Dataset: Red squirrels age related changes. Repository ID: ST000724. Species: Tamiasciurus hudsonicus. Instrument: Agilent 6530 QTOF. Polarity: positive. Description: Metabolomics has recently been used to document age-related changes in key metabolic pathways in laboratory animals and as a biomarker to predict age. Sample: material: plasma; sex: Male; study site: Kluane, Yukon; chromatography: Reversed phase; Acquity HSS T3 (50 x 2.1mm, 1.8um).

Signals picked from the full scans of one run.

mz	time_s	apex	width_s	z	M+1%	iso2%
255.160	956	1.8e4	5	1	18	-
272.186	956	6.1e3	5	-	-	-
274.184	956	7.2e3	5	-	-	-
247.132	957	3.2e3	8	-	-	-
666.305	957	6.4e3	5	1	39	16
386.250	958	4.2e3	7	-	-	-
182.985	959	1.0e4	671	-	-	-
205.120	959	3.4e3	6	1	17	-
158.008	959	3.1e3	191	-	-	-
303.232	961	4.5e3	6	1	28	-
519.257	961	3.5e3	5	1	30	15
479.265	961	5.2e3	6	-	-	-
385.200	962	1.0e4	6	-	-	-
317.213	962	4.1e3	7	1	35	-
299.200	963	7.3e3	4	1	26	-
533.236	963	5.5e3	5	1	41	28
317.209	963	4.7e3	5	-	-	-
272.080	963	4.0e3	5	-	-	-
209.116	964	1.5e4	5	1	14	-
223.133	964	7.6e3	9	-	-	-
381.227	964	7.0e3	15	-	-	-
133.558	964	6.6e3	6	-	-	-
419.228	964	3.7e3	4	-	-	-
282.079	964	3.5e3	6	-	-	-
275.126	964	3.3e3	7	-	-	-
271.087	964	1.0e4	6	-	-	-
245.116	964	5.2e3	10	-	-	-
493.206	965	1.3e4	5	1	29	-
295.190	966	1.3e4	6	1	20	-
471.225	966	5.5e3	5	1	31	-
207.137	966	8.1e3	8	-	-	-
277.144	967	8.4e3	3	-	-	-
255.160	967	6.2e3	6	-	-	-
325.166	967	4.8e3	15	1	22	-
253.146	969	5.0e3	23	-	-	-
275.129	969	3.4e3	8	-	-	-
421.222	969	3.3e3	32	1	23	-
379.211	969	3.1e3	10	-	-	-
403.211	969	8.3e3	15	-	-	-
237.147	969	7.9e3	9	1	17	-
149.004	970	3.1e3	194	-	-	-
311.184	971	1.9e4	12	1	15	-
279.158	971	5.9e3	18	-	-	-
405.224	971	3.9e3	10	1	31	-
331.227	972	9.5e3	5	1	26	-
371.220	972	6.0e3	5	1	29	-
301.215	972	4.0e3	6	1	25	-
301.218	972	4.4e3	5	1	23	-
535.251	972	4.3e3	6	1	42	-
463.269	973	4.5e3	5	1	34	-
521.273	973	3.6e3	5	1	33	-
142.967	974	5.3e3	298	-	-	-
249.148	976	5.6e3	17	-	-	-
348.274	977	5.6e3	6	-	-	-
245.117	977	3.6e3	6	-	-	-
143.960	977	7.0e3	147	-	-	-
143.998	977	3.1e3	3	-	-	-
348.277	978	5.4e3	5	-	-	-
282.205	979	2.0e4	7	1	20	4
250.178	979	1.1e4	6	-	-	-
229.121	982	3.8e3	6	-	-	-
515.294	983	3.8e3	5	1	34	-
777.693	984	6.8e3	5	1	20	-
347.186	984	3.8e3	6	1	25	-
384.276	987	9.9e3	5	1	27	-
97.970	987	6.4e3	437	-	-	-
590.310	988	6.1e3	6	1	41	-
419.208	988	3.0e3	22	-	-	-
291.159	989	4.1e3	4	-	-	-
495.194	991	6.8e3	6	-	-	-
421.222	991	6.7e3	7	-	-	-
476.221	991	5.6e3	4	2	52	-
501.209	991	4.9e3	6	1	33	-
137.060	991	1.2e4	5	1	12	-
511.163	991	1.1e4	6	1	31	26
474.270	991	1.1e4	5	1	32	-
451.230	991	1.0e4	12	1	31	24
541.197	991	7.9e3	6	1	32	-
427.265	991	5.7e3	4	1	31	-
510.157	992	9.4e3	6	-	-	-
439.232	992	4.9e3	5	-	-	-
379.212	992	4.3e3	9	1	28	-
393.225	992	3.3e3	11	1	25	51
405.225	992	6.0e3	7	1	27	-
403.212	992	5.6e3	10	1	26	-
584.356	992	4.1e3	6	1	39	-
289.180	993	3.2e3	6	-	-	-
376.269	994	3.1e3	5	-	-	-
193.122	994	3.9e3	6	-	-	-
330.264	995	5.6e3	5	-	-	-
568.325	997	4.5e3	7	1	36	-
404.209	998	7.2e3	5	-	-	-
405.220	998	3.1e3	4	-	-	-
409.164	999	2.0e4	5	1	25	-
387.182	999	1.1e4	5	1	26	-
239.131	999	4.8e3	3	-	-	-
290.212	999	1.8e4	5	-	-	-
291.210	1000	4.5e3	6	-	-	-
247.132	1000	3.5e3	9	-	-	-
295.153	1001	1.3e4	8	1	18	-
291.158	1001	3.8e3	13	-	-	-
223.166	1001	7.7e3	3	-	-	-
241.146	1001	3.3e3	12	-	-	-
535.252	1002	3.5e3	5	1	41	17
323.184	1003	9.3e3	6	1	20	-
227.165	1004	8.7e3	5	1	19	-
195.138	1004	1.1e4	5	1	18	-
213.150	1004	5.5e3	5	-	-	-
253.144	1004	4.0e3	4	-	-	-
235.132	1005	9.1e3	6	1	17	-
271.089	1006	3.8e3	6	1	20	-
224.133	1006	3.6e3	4	-	-	-
401.246	1006	5.5e3	5	1	27	-
356.223	1006	3.7e3	6	-	-	-
337.236	1006	3.3e3	5	-	-	-
347.186	1007	8.7e3	4	1	20	-
194.118	1007	1.6e4	5	-	-	-
201.184	1007	5.2e3	8	-	-	-
311.185	1007	4.3e3	16	-	-	-
325.201	1007	3.7e3	5	1	25	-
183.174	1007	3.2e3	10	-	-	-
584.357	1008	8.1e3	9	1	39	11
403.211	1008	4.4e3	5	1	28	-
223.164	1009	1.3e4	4	-	-	-
552.330	1009	8.6e3	5	1	29	9
550.314	1009	4.7e3	11	1	37	-
295.182	1009	4.5e3	4	-	-	-
197.095	1010	1.1e4	5	1	13	-
127.547	1010	3.2e3	5	-	-	-
107.029	1012	3.5e3	255	-	-	-
279.158	1013	1.3e4	5	1	17	-
271.133	1013	7.3e3	4	1	20	-
257.174	1013	3.6e3	6	-	-	-
231.138	1013	4.4e3	5	-	-	-
257.171	1013	4.1e3	4	-	-	-
239.163	1013	3.3e3	7	1	18	-
235.132	1014	6.1e3	6	1	18	-
235.135	1014	5.9e3	7	1	19	-
257.115	1014	3.4e3	8	-	-	-
592.324	1015	3.3e3	6	1	29	-
375.167	1015	3.3e3	4	-	-	-
457.243	1016	9.4e3	5	1	31	9
479.228	1016	9.1e3	5	1	33	-
281.209	1016	5.9e3	4	1	19	-
451.232	1016	3.7e3	17	-	-	-
223.166	1017	1.0e4	4	-	-	-
552.330	1018	8.5e3	5	1	35	12
295.226	1018	6.9e3	5	1	20	-
348.275	1018	3.8e3	4	-	-	-
185.103	1018	4.2e3	21	-	-	-
169.159	1021	7.9e3	6	1	14	-
362.217	1021	6.9e3	5	1	35	-
192.074	1021	4.3e3	6	2	26	-
327.182	1021	4.2e3	5	-	-	-
405.225	1022	5.6e3	11	1	28	-
239.154	1023	4.0e3	6	-	-	-
195.137	1023	3.4e3	13	-	-	-
279.159	1024	3.5e3	8	-	-	-
584.356	1024	7.2e3	5	1	34	9
337.238	1025	5.2e3	5	1	29	-
347.188	1025	4.0e3	4	1	30	-
550.315	1025	4.8e3	5	1	28	-
267.158	1026	1.4e4	5	1	17	-
327.197	1026	4.6e3	3	-	-	-
350.988	1026	3.1e3	7	-	-	-
225.148	1027	7.1e3	15	1	18	-
287.222	1027	3.9e3	4	-	-	-
309.204	1028	9.4e3	5	1	19	-
235.134	1028	3.7e3	4	-	-	-
249.148	1029	5.6e3	18	-	-	-
548.299	1029	4.3e3	5	1	32	-
257.173	1030	4.5e3	5	1	17	-
223.167	1030	9.2e3	5	-	-	-
201.185	1030	5.6e3	5	1	15	-
274.275	1031	8.5e3	5	1	20	-
143.994	1031	3.1e3	4	-	-	-
211.134	1032	1.3e4	5	1	16	-
155.072	1032	1.1e4	5	1	10	-
345.170	1032	1.1e4	5	1	19	-
229.144	1032	1.0e4	5	-	-	-
348.276	1032	3.4e3	3	-	-	-
584.357	1033	7.8e3	6	1	32	-
369.207	1033	3.7e3	11	1	30	-
295.227	1033	6.4e3	4	1	18	-
195.137	1034	3.3e3	13	1	18	-
285.207	1034	3.2e3	6	1	25	-
325.199	1035	1.2e4	5	1	24	-
267.196	1035	5.3e3	3	-	-	-
239.162	1035	3.6e3	5	-	-	-
276.199	1035	5.0e3	4	-	-	-
143.961	1037	7.1e3	42	-	-	-
207.137	1038	4.0e3	8	-	-	-
508.268	1038	7.6e3	6	1	33	10
168.983	1039	3.1e3	101	1	20	-
311.216	1040	3.5e3	5	-	-	-
351.215	1041	4.1e3	11	1	26	-
371.186	1041	3.1e3	5	-	-	-
349.203	1041	4.8e3	8	-	-	-
294.635	1041	4.7e3	5	2	42	-
572.297	1041	3.2e3	5	1	34	-
